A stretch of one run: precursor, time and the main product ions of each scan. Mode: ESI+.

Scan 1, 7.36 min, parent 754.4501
m/z	129.1042	159.0908	187.1452	189.0858	199.1818	200.1038	201.1233	203.0868	213.0683	215.1390	226.1190	227.0693	227.1762	229.1196	230.0989	231.0814	244.0929	244.1292	245.1293	248.1074	284.1579	286.1403	287.2117	298.1100	312.1580	315.1284	315.2063	344.1778	359.1381	376.2535	412.2574	440.2491	456.1528	457.1454	474.1650	475.1690
int	39.6	31.7	19.5	22.1	24.7	19.8	66.1	18.2	34.3	15.8	22.2	15.9	16.3	47.9	21.2	84.2	59.5	100.0	23.4	30.9	53.1	69.5	29.4	22.3	16.2	31.0	66.6	16.0	22.3	15.5	19.5	17.3	45.4	20.2	60.5	27.3

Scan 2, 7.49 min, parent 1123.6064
m/z	227.0995	229.1212	242.1522	244.1293	245.1099	295.1651	296.1645	314.1868	342.1794	343.1810	344.1805	345.1872	355.1568	392.2172	393.2227	454.2325	455.2349	455.2730	456.2668	472.2393	472.2959	473.2395	511.2904	512.2954	539.2851	540.2899	583.3229	584.3268	585.3230	652.3703	653.3785	654.3717	669.3953	780.4269	781.4443	926.4943
int	9.1	5.3	6.9	6.1	7.3	77.4	8.2	15.2	9.7	6.0	85.6	19.9	9.5	54.8	11.9	21.6	9.2	11.7	5.6	39.1	6.5	15.4	29.3	7.1	100.0	35.1	47.1	14.9	9.2	99.7	49.0	11.7	10.5	28.2	14.3	6.4

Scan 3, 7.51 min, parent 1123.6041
m/z	227.1027	229.1206	247.1237	295.1646	296.1703	314.1855	342.1857	344.1809	345.1828	392.2151	393.2235	454.2337	455.2178	455.2678	468.2416	472.2389	473.2435	486.2679	511.2939	512.2962	539.2863	540.2842	541.2832	583.3231	584.3269	585.3300	624.3749	652.3714	653.3683	654.3810	669.3987	780.4277	781.4450	782.4351	926.4942	927.5100
int	11.0	6.2	6.3	51.5	6.7	9.0	6.7	60.6	12.7	47.5	13.9	10.6	6.6	15.8	4.1	36.5	8.5	6.8	30.3	9.6	100.0	26.8	4.4	42.1	15.4	6.0	5.4	56.7	30.9	5.6	5.6	26.6	8.8	4.3	8.7	4.2

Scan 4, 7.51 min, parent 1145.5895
m/z	116.0736	189.0983	229.1586	245.1123	296.1756	344.1815	345.1744	356.2147	373.1673	392.2243	393.2185	454.2405	465.2896	467.1956	472.2444	473.2391	489.2341	498.2820	502.2513	536.2234	538.2767	539.2822	540.2667	558.2399	559.2476	560.2692	583.3240	585.3264	618.3251	629.1450	652.3779	653.3762	780.4368	1085.5298	1142.5360	1145.5862
int	3.6	3.2	5.7	3.6	2.9	5.9	3.0	3.0	5.1	4.7	2.8	3.5	3.0	3.7	5.1	3.7	2.9	4.7	3.0	3.4	2.8	3.5	3.5	3.8	2.9	4.6	6.5	2.8	2.9	3.7	4.9	4.8	3.4	3.0	3.2	100.0

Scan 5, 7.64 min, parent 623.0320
m/z	125.9937	204.9737	248.9811	269.9342	289.9424	290.9286	329.9626	331.9530	351.9582	352.9408	353.9558	371.9677	391.9748	393.9703	395.9674	411.9837	413.9765	415.9738	455.9877	457.9834	475.9938	477.9895	478.9856	540.0063	541.0096	558.0157	559.0203	623.0328
int	3.8	3.9	4.0	3.8	7.2	3.7	3.2	12.8	9.8	3.2	3.8	3.5	3.4	21.0	4.4	3.6	13.0	12.4	19.7	4.9	17.7	35.1	5.4	100.0	12.3	30.9	3.8	87.2

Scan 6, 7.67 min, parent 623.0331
m/z	125.9931	269.9373	287.9463	289.9427	290.9288	329.9582	331.9546	351.9591	352.9476	353.9539	373.9653	393.9704	394.9670	395.9684	413.9773	415.9728	455.9865	457.9834	475.9936	477.9885	478.9893	540.0057	541.0096	558.0175	559.0226	623.0327
int	4.9	3.6	3.7	7.3	5.1	4.6	10.3	10.2	3.8	4.6	4.0	21.2	3.5	4.1	16.0	13.4	17.9	5.7	22.4	38.9	4.7	94.7	10.9	36.1	3.7	100.0

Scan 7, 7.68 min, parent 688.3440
m/z	116.0733	120.0809	132.0791	170.0618	183.1185	183.1480	184.1061	189.0901	211.1450	212.1051	229.1570	242.1533	243.1428	244.1329	245.1117	250.0578	268.0720	269.0686	289.0985	290.0634	300.0918	317.0893	326.1645	326.2114	328.2203	335.1498	336.1490	337.1560	352.1672	358.1260	363.1443	364.1500	395.1450	460.2014	622.3013	640.2579
int	15.5	13.5	9.3	8.6	8.0	80.8	7.9	13.7	68.0	8.0	51.9	6.7	7.8	18.6	6.7	8.8	41.0	11.0	7.5	8.8	7.2	6.8	7.6	10.6	7.5	100.0	12.9	13.0	7.0	6.8	46.9	11.7	8.8	20.3	6.7	10.9

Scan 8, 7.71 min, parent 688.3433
m/z	116.0705	152.0409	183.1494	184.1091	188.1080	189.0597	211.1451	212.1481	217.0892	229.1556	230.1135	239.1307	242.0984	243.1346	244.1248	245.0827	245.1189	263.0825	268.0708	269.0769	270.1453	299.1197	325.1406	326.2061	335.1499	336.1551	341.0977	363.1442	364.1519	367.1404	395.1345	442.1464	457.1940	495.1719	534.2228	560.2927
int	12.1	6.7	72.3	8.4	6.7	12.7	72.0	12.9	10.7	45.3	11.5	8.4	6.4	7.9	20.8	7.5	12.4	7.0	29.3	7.9	8.7	6.7	7.1	18.7	100.0	10.5	6.4	63.6	18.0	13.6	11.1	6.5	6.4	6.7	8.2	7.2

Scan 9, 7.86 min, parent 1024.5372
m/z	209.0934	230.1622	244.1216	245.1145	295.1645	296.1608	314.1877	315.1925	342.1803	355.1619	356.1384	373.1695	392.2181	393.2236	394.2257	455.2654	456.2647	469.2155	472.2872	486.2717	496.2682	511.2916	512.2876	539.2860	540.2884	541.2874	560.2653	583.3234	584.3246	652.3637	653.3709	669.3840	670.3958	780.4233	781.4517	827.4347
int	17.1	8.4	6.5	42.7	90.2	13.8	14.8	8.4	14.5	26.8	12.2	29.8	77.5	33.3	8.9	14.7	9.1	7.4	6.4	16.1	6.6	36.1	7.7	100.0	25.7	12.1	11.6	62.6	24.0	74.3	28.8	8.8	8.6	21.7	15.3	12.1

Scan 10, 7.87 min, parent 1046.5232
m/z	120.0608	182.0857	184.0752	190.0846	215.1412	221.0649	229.1567	244.1271	245.1132	274.0896	326.1728	355.1598	372.1924	423.2085	462.2630	480.2830	481.2917	498.2902	512.2809	516.3079	530.2473	536.2758	539.2775	558.2476	559.2391	560.2592	583.3274	588.2849	679.3102	776.3390	798.3361	799.3275	903.5081	917.4454	926.4836	1046.5215
int	2.5	3.1	2.8	2.6	3.3	2.6	3.9	4.1	15.8	2.5	4.0	2.6	4.0	2.6	6.0	3.5	2.7	3.8	2.5	3.3	4.5	2.8	2.5	4.3	2.5	7.0	2.7	2.6	3.0	3.5	4.3	2.8	2.5	3.0	2.6	100.0

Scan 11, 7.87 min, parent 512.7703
m/z	120.0821	126.0247	197.1349	199.1481	208.0664	209.0937	209.1308	213.1600	217.1310	227.1427	227.1792	229.1546	235.1493	241.1938	245.1167	253.1556	295.1680	307.2439	317.2198	319.2424	335.2344	336.2372	337.2526	352.1567	353.2513	354.2495	371.2630	378.1773	392.2162	460.2504	461.2547	462.2652	478.2593	479.2647	496.2677	497.2746
int	6.5	23.8	8.1	8.2	21.4	8.5	20.0	13.8	10.2	38.0	12.9	9.0	6.7	6.2	24.8	13.0	13.3	7.7	16.2	26.6	86.6	19.0	63.5	13.7	24.6	10.9	6.2	10.7	6.7	35.0	7.4	100.0	48.0	8.1	18.5	6.4

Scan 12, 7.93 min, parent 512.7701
m/z	126.0263	183.1206	199.1479	208.0629	211.1505	213.1623	217.1337	227.1428	227.1806	235.1504	241.1639	245.1147	253.1595	295.1624	314.1859	317.2262	318.2307	319.2426	335.2361	336.2393	337.2508	342.1767	352.1634	353.2493	354.2492	358.2086	371.2608	427.2690	455.2686	460.2501	461.2418	462.2649	478.2587	479.2629	496.2703	497.2743
int	26.9	8.8	18.4	28.0	7.8	13.6	19.1	34.2	11.6	10.5	7.8	48.2	16.6	18.9	9.8	22.3	8.9	26.2	100.0	22.8	69.8	14.6	13.6	45.9	11.9	13.8	9.3	9.4	11.3	36.5	8.2	98.1	38.1	8.8	24.6	8.8

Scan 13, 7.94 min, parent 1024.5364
m/z	148.0611	181.0993	209.0904	225.1248	226.1182	245.1116	267.1638	295.1642	296.1657	314.1870	338.1282	342.1768	355.1586	356.1412	358.2143	373.1678	392.2175	393.2210	455.2671	456.2634	472.2940	486.2672	511.2924	512.2995	539.2853	540.2932	541.2979	583.3234	584.3239	585.3208	624.3952	652.3701	653.3763	780.4293	781.4418	827.4373
int	6.4	6.7	6.6	4.8	5.2	55.5	4.7	96.5	12.1	17.3	4.5	15.2	22.1	9.4	4.7	28.5	87.3	21.0	15.9	4.5	6.9	7.6	42.8	11.2	100.0	29.4	9.6	50.2	22.6	7.1	4.5	68.2	20.9	12.9	10.4	4.9

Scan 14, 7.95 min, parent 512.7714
m/z	120.0839	126.0233	199.1443	208.0631	209.0912	209.1335	213.1655	217.1311	225.1633	227.1029	227.1438	227.1812	228.1536	229.1610	245.1155	246.1194	253.1596	293.2331	295.1640	317.2239	318.2263	319.2365	335.2365	336.2445	337.2514	342.1818	352.1561	353.2440	371.2566	455.2615	460.2485	462.2647	478.2623	479.2649	480.2734	496.2676
int	10.0	27.2	11.6	18.1	9.0	30.5	12.4	10.3	11.2	9.2	35.3	7.2	7.1	7.7	50.5	8.8	22.3	7.0	15.1	14.0	8.1	18.2	84.1	12.7	55.2	13.6	7.0	30.2	14.7	9.1	39.9	100.0	35.4	7.7	10.4	16.5

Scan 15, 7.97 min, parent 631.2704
m/z	126.0226	130.0513	147.0815	184.0773	184.1173	185.0771	188.0752	201.0763	211.1392	227.1113	229.0976	229.1517	230.1026	231.1105	241.0921	244.1298	257.0973	258.1075	259.1078	265.1292	265.1632	276.1223	283.1396	313.1504	319.2215	328.1695	331.1751	354.1109	356.1536	375.1811	377.2643	407.2736	428.2097	462.2578	485.1952	560.2711
int	3.9	6.6	7.0	15.2	2.9	3.3	3.8	5.1	4.3	3.1	100.0	3.1	10.8	4.4	6.3	8.6	3.3	15.4	5.6	3.8	2.8	5.6	5.5	4.3	4.8	4.6	3.4	3.6	3.9	3.0	2.8	2.8	3.2	3.5	8.4	3.4

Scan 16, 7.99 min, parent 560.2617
m/z	110.0498	116.0730	119.1223	130.0587	136.0803	148.0800	169.1292	184.0718	186.1201	195.1113	198.9932	199.1089	217.1267	227.1062	230.1555	231.0912	241.1178	245.0960	245.1271	262.1151	284.1209	299.2562	300.1221	382.2665	408.2594	441.1807	501.2555	558.2503	560.2620
int	5.6	5.9	6.6	5.4	12.1	5.4	5.6	9.3	6.6	8.2	5.4	12.2	11.6	6.9	7.3	5.8	5.8	7.0	21.6	5.4	8.7	13.8	5.9	5.9	6.0	5.4	6.0	53.7	100.0

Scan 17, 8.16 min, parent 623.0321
m/z	125.9934	269.9384	274.9348	287.9497	289.9431	290.9298	291.9409	311.9464	329.9549	331.9542	333.9442	349.9626	351.9592	352.9444	353.9591	393.9692	394.9700	395.9644	413.9752	415.9735	416.9596	455.9849	457.9856	475.9925	477.9893	478.9869	540.0056	541.0107	558.0150	623.0313
int	3.8	3.3	3.3	5.7	7.1	4.7	5.3	3.7	3.7	14.1	4.1	3.7	8.5	3.3	6.0	22.1	3.8	5.6	15.3	15.3	3.4	20.1	8.5	21.7	34.9	6.8	100.0	12.3	35.1	95.7

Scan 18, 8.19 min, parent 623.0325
m/z	245.9369	274.9300	289.9440	291.9413	331.9539	333.9502	351.9606	353.9553	373.9617	391.9774	393.9702	395.9614	413.9777	415.9716	455.9859	457.9775	475.9941	477.9894	478.9844	540.0067	541.0087	558.0174	559.0133	623.0312
int	3.6	3.9	6.8	5.1	14.5	3.5	9.7	4.5	4.0	5.0	24.1	4.0	16.3	12.8	18.7	4.3	22.3	39.9	3.5	91.3	14.6	32.7	3.8	100.0

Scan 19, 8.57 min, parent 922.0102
m/z	102.0562	115.0696	184.0761	229.1529	245.1073	267.1257	309.1413	310.0598	326.2076	341.0425	406.1539	412.2553	472.3063	495.3001	496.2771	514.1625	527.0614	527.1915	538.2823	556.2141	558.2455	560.2590	561.2849	593.2380	628.2565	677.9849	746.3637	790.0017	885.3335	920.4180	922.0109
int	2.6	3.2	3.7	5.0	3.1	2.7	2.6	2.4	3.3	2.6	2.6	2.4	3.4	2.6	3.1	2.4	2.7	2.5	3.1	2.5	4.6	11.5	4.6	3.0	2.4	4.3	2.2	4.5	2.2	2.7	100.0

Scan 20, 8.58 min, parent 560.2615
m/z	114.0685	140.0683	163.1132	174.0603	183.0589	187.1006	188.0608	199.1425	203.0511	203.1177	215.1305	229.1001	242.0731	245.1194	246.1194	253.1973	257.1429	277.1553	290.1179	301.1525	311.2303	322.1180	360.1895	369.1422	383.1366	406.2031	450.2078	455.2648	470.2397	558.2508	560.2632
int	6.5	9.1	5.0	5.0	4.7	5.0	6.3	6.0	5.3	5.3	4.8	7.5	5.4	8.5	4.6	4.6	7.4	6.4	6.8	4.8	5.0	5.3	7.5	6.2	6.2	4.9	5.2	5.0	4.7	53.3	100.0

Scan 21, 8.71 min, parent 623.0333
m/z	204.9755	247.9326	267.9413	269.9353	287.9494	288.9323	289.9429	290.9288	291.9377	311.9482	329.9579	331.9534	333.9503	349.9647	351.9596	352.9445	353.9564	373.9634	393.9703	395.9671	411.9775	413.9753	415.9716	455.9866	457.9827	475.9918	477.9878	478.9878	540.0073	541.0080	558.0167	559.0172	623.0317
int	4.3	3.7	3.4	4.2	5.1	3.3	8.5	3.4	5.5	3.4	3.5	17.4	4.6	4.0	10.0	3.9	5.5	5.8	22.7	5.2	3.5	21.2	13.8	17.3	6.2	26.2	46.7	4.5	100.0	9.5	33.8	4.7	92.6

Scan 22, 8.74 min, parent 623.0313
m/z	269.9374	287.9454	289.9423	290.9289	291.9399	329.9569	331.9518	349.9604	351.9596	353.9541	373.9664	391.9778	393.9696	395.9665	413.9766	415.9729	416.9644	455.9857	457.9814	475.9924	477.9888	478.9852	540.0058	541.0120	558.0161	559.0172	623.0328
int	4.2	4.3	7.9	3.8	4.7	5.6	12.3	3.7	10.7	4.0	4.2	3.6	23.4	4.7	12.9	18.2	3.7	19.4	7.2	20.0	40.2	4.0	100.0	13.0	32.6	3.6	97.8

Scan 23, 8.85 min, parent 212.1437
m/z	98.0598	102.0934	104.0337	112.0789	114.0978	120.0809	132.0777	135.1061	140.1112	155.1582	166.0699	169.0860	170.0965	171.0933	173.0885	212.1423
int	10.5	6.4	5.2	6.1	7.7	96.4	4.7	6.5	4.5	6.6	4.5	35.0	16.9	7.9	4.4	100.0

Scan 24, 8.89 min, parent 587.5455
m/z	100.1143	121.0853	132.1015	185.0392	185.9539	187.1140	197.1647	201.1224	204.1441	231.1317	251.0229	276.0904	278.1237	284.1296	322.2372	329.2056	354.1856	359.1237	372.2406	381.2331	425.2011	543.3598	587.5464
int	5.5	5.2	8.8	5.1	5.2	5.6	5.8	9.2	6.2	6.0	5.5	5.5	6.1	11.3	5.5	5.4	5.5	5.3	5.1	6.7	9.1	6.1	100.0

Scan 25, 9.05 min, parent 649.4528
m/z	125.9704	142.9819	156.0348	158.9790	169.1308	170.0630	174.9731	175.0385	175.9685	176.9891	177.9874	183.9890	217.1130	223.0989	231.0445	244.1302	264.1444	291.1974	311.0366	311.2433	337.1081	341.0497	356.1633	395.2640	396.2654	419.1049	440.2461	462.2657	463.2788	479.2572	487.2492	502.1118	509.2355	536.2663	647.5398	649.4452
int	4.1	7.0	4.3	14.4	6.5	4.7	27.4	3.9	6.0	5.4	3.9	4.3	3.8	4.0	4.2	18.2	4.2	4.0	4.2	4.4	4.4	4.1	3.8	14.6	7.0	4.1	5.1	13.9	6.8	4.9	5.5	4.6	4.2	4.9	14.9	100.0

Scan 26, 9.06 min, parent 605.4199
m/z	120.0856	123.0399	134.0864	141.0954	184.0789	188.0732	215.0218	217.0217	248.0989	263.1428	280.2125	289.1411	321.2288	331.1353	332.1030	337.2509	340.0408	438.1942	462.2558	465.1423	484.2218	580.2114	605.4208
int	4.7	2.3	2.6	3.9	3.9	4.3	2.1	3.2	2.2	2.6	2.4	2.5	3.2	2.3	2.9	4.0	2.1	2.2	3.5	2.3	2.3	3.0	100.0

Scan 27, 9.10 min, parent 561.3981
m/z	110.0731	120.0794	133.0630	134.1028	144.0843	148.0830	174.1308	185.0779	199.1070	203.0654	203.1079	211.1309	215.1400	229.1516	247.1249	260.0509	281.2948	282.2777	301.1521	309.3186	310.3144	327.3358	342.1699	387.2033	393.2195	458.2841	486.2360	517.3548	558.2627	559.2487	559.5088	561.3975
int	2.4	1.9	2.0	2.6	1.6	1.6	2.0	1.8	2.8	1.7	2.1	1.7	1.7	2.3	2.0	1.6	2.1	7.3	1.6	1.5	2.5	2.5	2.2	2.4	1.8	1.9	1.5	1.7	6.1	8.2	7.7	100.0

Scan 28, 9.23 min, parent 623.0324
m/z	269.9380	287.9467	289.9459	290.9297	291.9393	329.9567	331.9532	333.9481	351.9588	353.9542	373.9640	391.9760	393.9719	395.9696	411.9795	413.9755	415.9733	455.9864	457.9819	475.9918	477.9887	478.9905	540.0058	541.0089	558.0150	623.0332
int	4.7	3.6	7.1	3.4	5.1	3.7	12.1	3.4	8.5	3.9	3.8	3.1	21.0	4.7	3.6	13.1	14.1	21.4	7.3	22.0	35.3	5.4	100.0	10.7	30.5	85.2

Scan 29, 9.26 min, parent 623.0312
m/z	125.9938	245.9366	248.9805	269.9367	274.9323	287.9490	289.9431	290.9286	309.9508	329.9567	331.9542	333.9489	351.9614	352.9440	353.9554	373.9643	393.9713	395.9670	413.9772	415.9705	455.9869	457.9850	475.9922	477.9899	478.9833	540.0065	541.0085	558.0167	623.0322
int	3.8	4.1	3.9	3.5	4.3	4.7	8.4	4.0	4.3	3.7	12.0	5.8	9.9	3.7	4.9	3.5	19.8	5.3	12.5	15.5	18.2	5.4	24.3	41.7	4.9	100.0	15.0	31.6	98.8

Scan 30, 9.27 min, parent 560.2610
m/z	132.9857	133.9788	141.1098	159.0928	170.0528	171.1085	184.0741	203.0968	213.1216	217.1302	217.9868	227.0891	229.1529	239.1385	245.1449	247.1019	287.0809	310.3029	335.1211	342.1757	371.1934	384.1544	386.2866	387.2037	455.2669	501.2409	517.2480	518.2898	558.2467	560.2625
int	7.8	5.0	5.3	6.0	6.3	5.1	8.4	5.6	5.3	5.7	5.3	8.7	6.2	5.7	6.5	5.0	5.8	7.0	6.6	5.7	8.4	5.0	5.0	5.3	6.1	5.3	13.7	5.4	28.1	100.0

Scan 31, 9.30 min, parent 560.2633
m/z	124.0764	140.9456	164.9325	170.0297	176.0888	184.0707	203.0965	223.1035	229.0536	229.1240	229.1607	234.1786	259.0562	261.1573	283.0277	300.0863	314.2940	339.2743	360.1844	361.1966	383.1832	385.2887	427.2704	558.2462	560.2596
int	5.3	4.6	5.1	5.2	5.0	5.6	5.1	4.8	5.2	4.9	7.7	6.4	5.9	6.7	5.6	4.7	5.6	5.3	4.7	7.2	4.6	4.7	4.7	44.6	100.0

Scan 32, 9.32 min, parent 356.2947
m/z	101.0449	103.0233	119.0546	123.0471	133.0687	137.0606	140.0689	147.0828	149.0607	151.0806	169.0904	171.0988	183.1035	185.1336	192.0617	193.0926	207.0987	214.1571	268.1996	287.2379	297.2594	309.1176	315.2725	325.2221	333.2885
int	100.0	31.2	50.5	29.9	50.5	62.0	21.5	23.5	67.8	32.1	25.7	26.7	21.5	31.8	24.1	27.0	22.2	44.0	26.0	24.8	32.5	28.6	29.3	23.1	22.5

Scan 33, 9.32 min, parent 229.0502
m/z	123.0922	146.0659	147.0632	148.0882	150.0652	155.0630	157.0703	183.0922	184.0954	185.0956	227.1229
int	4.3	6.4	5.1	11.8	4.9	4.7	4.4	100.0	15.5	4.2	6.5

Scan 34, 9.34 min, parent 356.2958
m/z	95.0108	95.0928	95.9949	97.0011	103.0213	109.1061	115.0838	119.0531	125.0768	133.0693	137.0657	146.0533	147.0841	149.0690	165.0945	169.1053	205.1146	213.1570	245.1948	253.1200	253.2230	277.2813	279.1568	298.2643	309.1345	354.2766
int	21.7	20.2	18.2	18.4	16.9	42.3	18.2	100.0	16.7	78.1	21.9	16.7	17.9	33.1	29.4	19.2	21.9	20.2	16.9	18.7	20.9	17.2	16.9	18.7	18.2	23.4

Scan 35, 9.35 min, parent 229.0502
m/z	107.0610	115.0562	141.0697	142.0639	142.0930	143.0807	148.0911	150.1189	155.0675	157.0943	172.0881	174.0972	183.0907	184.0943	188.0843	188.1169
int	4.1	8.8	3.7	4.8	3.8	5.0	11.3	3.6	3.6	3.6	7.1	3.7	100.0	21.4	4.7	3.7

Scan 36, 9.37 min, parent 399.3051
m/z	109.0271	111.0478	121.1010	123.0616	140.0704	149.0236	152.1129	203.1212	208.1206	215.0430	234.0435	242.0800	254.0197	291.1781	326.1996	336.2242	337.2272	359.1324	399.3056
int	5.0	5.1	5.0	5.8	5.1	6.3	6.8	5.5	5.6	7.3	5.3	5.1	5.2	11.7	5.1	20.0	7.4	5.0	100.0

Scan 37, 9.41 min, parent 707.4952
m/z	110.0702	133.0892	147.0758	147.1174	184.0721	188.0737	213.1614	217.1307	219.1844	221.0992	227.1040	241.1588	244.0994	244.1288	245.1306	247.0379	248.0107	273.1666	318.0899	351.1781	366.2066	397.1067	472.2374	560.2436	606.3228	629.0104	705.3289	707.4908
int	5.6	9.7	19.2	4.4	15.3	6.5	4.1	4.0	4.0	4.4	6.3	7.5	5.8	86.6	6.4	3.9	4.0	4.3	5.0	4.8	10.7	4.0	4.2	10.5	3.8	4.0	4.9	100.0

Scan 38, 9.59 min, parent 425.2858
m/z	120.0815	128.1097	149.0207	153.0035	170.0452	173.0072	195.1406	221.1057	224.1304	257.1345	308.0776	362.1707	380.2473	423.2368	425.2855
int	3.9	4.0	2.6	2.7	3.8	4.3	2.6	3.2	2.9	2.6	2.7	4.2	2.7	4.6	100.0

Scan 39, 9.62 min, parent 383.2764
m/z	112.0749	121.1034	126.0398	126.0923	133.8353	148.9918	149.0672	162.9785	178.0933	180.1019	183.0581	202.0714	208.0997	209.1427	222.0655	222.1078	225.1569	234.0732	234.1125	263.1033	263.1359	268.0689	279.1674	291.1693	292.1708	293.1873	294.2003	319.1636	323.1640	331.2450	336.2263	337.2274	338.2443	381.2019	381.2881	383.2770
int	4.0	4.3	4.6	5.2	4.0	4.7	5.1	5.0	8.8	23.2	4.0	4.2	6.4	4.0	4.7	4.8	9.8	4.4	13.6	9.2	4.6	4.8	11.6	20.0	5.8	6.1	4.8	9.2	4.5	4.0	28.5	10.3	4.1	4.6	30.0	100.0

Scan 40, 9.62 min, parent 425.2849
m/z	104.0599	127.1142	130.0877	149.0666	170.0543	291.0609	294.1550	305.2457	323.1590	324.3242	362.1605	425.2870
int	16.4	19.9	16.8	15.7	19.9	20.7	15.5	17.2	14.6	40.0	16.2	100.0

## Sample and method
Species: Cutibacterium acnes
Acquired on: maXis
This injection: medium: BHI liquid medium; strain: KPA171202; treatment: monoculture; setting: anaerobic culture; method: C18 reversed phase, ESI positive, maXis Q-TOF; material: culture supernatant XAD16 extract
Project: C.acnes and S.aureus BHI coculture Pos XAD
